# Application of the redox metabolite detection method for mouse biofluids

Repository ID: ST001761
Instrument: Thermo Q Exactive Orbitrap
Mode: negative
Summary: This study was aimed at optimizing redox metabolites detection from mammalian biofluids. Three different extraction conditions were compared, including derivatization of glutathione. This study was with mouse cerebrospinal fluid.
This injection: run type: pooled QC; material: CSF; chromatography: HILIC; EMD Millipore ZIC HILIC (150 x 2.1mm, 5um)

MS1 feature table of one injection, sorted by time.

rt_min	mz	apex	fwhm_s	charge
3.50	153.007	1.1e5	18	-
3.50	290.957	9.8e4	13	-
3.50	122.007	8.6e4	53	-
3.50	144.959	7.8e4	15	-
3.50	293.953	4.2e4	13	-
3.52	167.958	1.0e5	6	-
3.52	94.996	1.0e5	10	-
3.52	456.940	7.0e4	7	-
3.52	268.046	6.4e4	13	-
3.55	152.983	1.8e5	12	-
3.55	108.995	1.7e5	13	-
3.55	531.943	1.7e5	11	-
3.55	233.986	7.9e4	3	-
3.57	154.993	2.3e5	7	-
3.57	661.123	2.0e5	10	-
3.57	258.095	1.1e5	4	-
3.57	258.088	1.1e5	3	-
3.57	417.951	1.0e5	7	-
3.60	234.985	1.5e5	8	-
3.60	394.755	1.1e5	6	-
3.62	394.908	2.3e5	6	-
3.62	258.012	1.3e5	4	-
3.65	95.980	2.6e5	137	-
3.69	343.968	2.3e5	4	-
3.79	395.174	2.0e5	6	-
3.96	258.485	2.0e5	23	-
4.13	372.957	2.2e5	6	-
4.16	395.174	1.6e5	6	-
4.16	257.947	1.5e5	6	-
4.18	284.267	1.4e5	4	-
4.18	239.060	1.4e5	6	-
4.18	394.758	1.4e5	6	-
4.18	258.020	1.0e5	4	-
4.21	258.095	2.0e5	6	-
4.21	343.967	1.5e5	11	-
4.21	249.149	8.6e4	4	-
4.23	834.905	1.4e5	24	-
4.23	228.205	1.2e5	86	-
4.23	661.122	1.2e5	12	-
4.23	418.943	1.0e5	4	-
4.23	394.885	6.0e4	7	-
4.25	280.236	1.1e5	4	-
4.26	183.971	1.2e5	15	-
4.28	198.977	1.1e5	12	-
4.28	459.327	7.2e4	24	-
4.28	152.035	6.1e4	7	-
4.28	224.083	5.5e4	6	-
4.28	257.240	3.7e4	6	-
4.31	813.927	2.6e5	9	-
4.31	584.978	1.9e5	4	1
4.31	144.111	1.1e5	280	-
4.31	261.990	8.2e4	9	-
4.31	506.948	7.6e4	7	-
4.31	270.252	6.7e4	6	-
4.31	472.942	5.8e4	3	-
4.31	395.172	5.3e4	6	-
4.31	231.994	4.7e4	6	-
4.33	235.121	7.8e4	5	-
4.33	170.010	7.5e4	40	-
4.33	432.921	4.6e4	3	-
4.33	127.076	4.2e4	12	-
4.36	306.019	8.3e4	16	-
4.36	72.993	7.5e4	9	-
4.36	163.062	7.0e4	6	-
4.36	383.968	6.9e4	7	-
4.36	88.004	6.5e4	6	-
4.36	122.025	4.8e4	19	-
4.36	149.097	4.2e4	19	-
4.36	384.961	3.0e4	9	-
4.36	690.157	2.3e4	6	-
4.38	161.009	1.1e5	76	-
4.38	352.991	8.9e4	17	-
4.38	260.021	4.9e4	8	-
4.38	351.012	4.4e4	13	-
4.38	309.174	4.3e4	6	-
4.38	327.180	3.6e4	6	-
4.38	283.256	3.1e4	10	-
4.38	311.296	2.7e4	4	-
4.38	305.979	2.3e4	6	-
4.41	257.933	4.9e4	4	-
4.41	297.244	3.4e4	6	-
4.41	662.125	2.9e4	19	-
4.42	259.018	2.6e5	21	-
4.42	689.155	4.1e4	18	-
4.42	335.017	3.9e4	15	-
4.43	154.985	2.7e5	6	-
4.43	350.009	2.3e5	22	-
4.43	531.943	2.3e5	4	1
4.43	218.103	1.9e5	22	-
4.43	794.939	1.5e5	6	-
4.43	394.923	1.3e5	4	-
4.43	417.951	1.1e5	10	-
4.43	200.174	9.8e4	85	-
4.43	835.909	7.4e4	7	-
4.43	395.179	7.2e4	4	-
4.43	241.974	7.1e4	3	-
4.43	258.095	7.0e4	4	-
4.43	154.996	7.0e4	6	-
4.43	394.916	6.8e4	4	-
4.43	292.964	5.7e4	6	-
